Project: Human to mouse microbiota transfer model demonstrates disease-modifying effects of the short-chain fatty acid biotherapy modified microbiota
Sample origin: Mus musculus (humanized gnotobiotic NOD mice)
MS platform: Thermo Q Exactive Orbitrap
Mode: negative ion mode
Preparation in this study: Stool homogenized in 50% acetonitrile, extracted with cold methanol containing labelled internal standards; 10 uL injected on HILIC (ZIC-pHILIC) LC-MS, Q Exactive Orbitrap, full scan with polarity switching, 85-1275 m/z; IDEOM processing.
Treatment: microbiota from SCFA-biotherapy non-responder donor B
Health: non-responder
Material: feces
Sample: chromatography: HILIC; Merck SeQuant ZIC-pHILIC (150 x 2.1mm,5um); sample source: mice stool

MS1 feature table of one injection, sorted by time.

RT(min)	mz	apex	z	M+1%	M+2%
3.17	486.256	1.2e6	-	-	-
3.17	485.251	8.4e5	-	-	-
3.17	595.491	8.2e5	-	-	-
3.17	480.287	8.0e5	-	-	-
3.17	293.212	6.0e5	-	-	-
3.18	100.985	1.4e6	-	-	-
3.18	525.324	9.7e5	-	-	-
3.18	366.346	9.4e5	-	-	-
3.18	552.337	8.7e5	-	-	-
3.18	430.376	8.0e5	-	-	-
3.20	489.276	1.7e6	-	-	-
3.20	338.314	1.1e6	-	-	-
3.20	285.214	1.0e6	-	-	-
3.20	92.066	5.1e5	-	-	-
3.21	281.222	2.1e6	-	-	-
3.21	415.357	2.1e6	-	-	-
3.21	281.196	2.1e6	-	-	-
3.21	394.332	1.7e6	-	-	-
3.21	357.280	1.3e6	-	-	-
3.21	327.289	1.1e6	-	-	-
3.21	481.332	1.0e6	-	-	-
3.23	339.326	2.4e6	-	-	-
3.23	591.462	2.3e6	-	-	-
3.23	428.316	1.6e6	-	-	-
3.23	552.463	1.4e6	-	-	-
3.24	471.274	2.0e6	-	-	-
3.24	549.287	1.7e6	-	-	-
3.24	433.331	1.5e6	-	-	-
3.71	332.268	2.4e6	-	-	-
3.72	311.169	2.4e6	-	-	-
3.72	211.089	1.9e6	-	-	-
3.75	491.319	2.6e6	-	-	-
3.77	564.506	2.6e6	-	-	-
3.78	393.228	2.0e6	-	-	-
3.80	553.320	2.7e6	-	-	-
3.80	178.018	2.2e6	-	-	-
3.81	219.175	2.3e6	-	-	-
3.81	169.123	2.2e6	-	-	-
3.83	261.178	2.6e6	-	-	-
3.83	379.141	2.3e6	-	-	-
3.83	447.347	2.1e6	-	-	-
3.84	322.275	2.4e6	-	-	-
3.84	324.217	2.1e6	-	-	-
3.84	413.182	2.0e6	-	-	-
3.86	494.297	2.2e6	-	-	-
3.87	315.127	2.3e6	-	-	-
3.89	479.319	2.6e6	-	-	-
3.94	319.226	1.9e6	-	-	-
3.95	285.243	2.4e6	-	-	-
3.95	359.222	2.0e6	-	-	-
3.97	311.186	2.7e6	-	-	-
3.98	507.272	1.8e6	-	-	-
4.03	277.174	1.8e6	-	-	-
4.04	397.188	2.5e6	-	-	-
4.06	475.341	2.7e6	-	-	-
4.07	325.202	2.7e6	-	-	-
4.07	186.081	1.6e6	-	-	-
4.09	596.321	2.1e6	-	-	-
4.10	195.086	2.4e6	-	-	-
4.13	379.140	2.6e6	-	-	-
4.13	227.128	2.3e6	-	-	-
4.16	582.338	2.1e6	-	-	-
4.18	261.179	1.6e6	-	-	-
4.19	183.103	2.3e6	-	-	-
4.21	354.272	2.0e6	-	-	-
4.22	579.262	1.7e6	-	-	-
4.24	377.069	2.3e6	-	-	-
4.25	327.253	2.4e6	-	-	-
4.25	367.212	2.3e6	-	-	-
4.25	471.313	2.0e6	-	-	-
4.25	376.187	1.9e6	-	-	-
4.25	425.250	1.8e6	-	-	-
4.25	413.183	1.8e6	-	-	-
4.27	269.176	1.9e6	-	-	-
4.27	265.146	1.9e6	-	-	-
4.27	249.096	1.7e6	-	-	-
4.28	459.275	2.1e6	-	-	-
4.28	311.187	2.1e6	-	-	-
4.28	235.170	2.0e6	-	-	-
4.30	322.275	2.6e6	-	-	-
4.30	462.298	2.4e6	-	-	-
4.30	582.281	2.3e6	-	-	-
4.30	473.329	1.9e6	-	-	-
4.30	450.262	1.8e6	-	-	-
4.31	169.123	2.2e6	-	-	-
4.31	476.277	2.0e6	-	-	-
4.31	377.232	1.9e6	-	-	-
4.31	337.311	1.8e6	-	-	-
4.31	447.347	1.6e6	-	-	-
4.33	316.257	2.3e6	-	-	-
4.34	393.064	1.7e6	-	-	-
4.36	507.313	1.8e6	-	-	-
4.37	247.162	2.4e6	-	-	-
4.37	341.117	2.1e6	-	-	-
4.37	281.290	2.0e6	-	-	-
4.37	255.188	1.6e6	-	-	-
4.37	429.373	1.5e6	-	-	-
4.37	551.305	1.5e6	-	-	-
4.39	387.238	2.1e6	-	-	-
4.39	196.595	1.5e6	-	-	-
